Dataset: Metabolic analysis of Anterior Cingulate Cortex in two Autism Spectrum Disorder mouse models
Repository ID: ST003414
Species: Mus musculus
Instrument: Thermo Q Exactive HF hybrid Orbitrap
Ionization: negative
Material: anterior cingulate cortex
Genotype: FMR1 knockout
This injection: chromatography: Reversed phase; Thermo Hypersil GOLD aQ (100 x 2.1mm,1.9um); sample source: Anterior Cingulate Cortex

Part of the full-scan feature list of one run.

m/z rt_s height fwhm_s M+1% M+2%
812.5237 956 1.3e5 6 - -
742.5414 957 1.0e6 11 48 -
718.5410 958 2.3e5 12 46 -
864.5069 958 2.2e5 12 58 -
906.5730 958 1.5e5 13 37 -
1284.2629 958 1.3e5 10 128 -
647.4673 958 5.5e5 13 36 -
795.5896 958 2.8e5 13 - -
688.4059 958 2.8e5 62 28 -
628.3832 958 2.0e5 63 - -
930.4888 958 1.8e5 32 - -
198.1446 958 1.3e5 14 - -
896.6418 959 4.2e5 14 65 16
778.5635 959 3.1e5 11 50 -
931.4943 959 1.8e5 26 - -
702.5464 959 1.2e5 10 - -
734.9146 960 1.4e5 22 98 -
311.2963 961 8.2e5 8 20 -
806.5009 961 3.0e5 20 61 -
182.9790 961 1.6e5 83 - -
908.6055 962 2.6e5 12 54 -
930.9895 962 1.7e5 30 - -
870.6195 962 1.2e5 10 - -
200.9896 963 1.6e5 85 - -
336.3279 964 5.0e5 6 23 -
414.1877 964 3.0e5 60 - -
168.9635 964 1.7e5 84 - -
415.1821 965 1.2e5 87 - -
465.3077 966 2.4e5 25 37 -
770.5077 968 5.8e5 16 31 -
864.5780 968 5.7e5 10 42 16
882.5304 968 5.2e5 34 - -
181.0350 968 2.6e5 89 - -
653.4133 968 2.3e5 38 - -
983.5482 968 2.1e5 27 - -
661.3595 968 2.0e5 42 49 65
701.3660 968 1.6e5 80 - -
259.9997 968 1.6e5 85 - -
725.3083 968 1.5e5 14 73 -
913.6189 968 1.2e5 32 - -
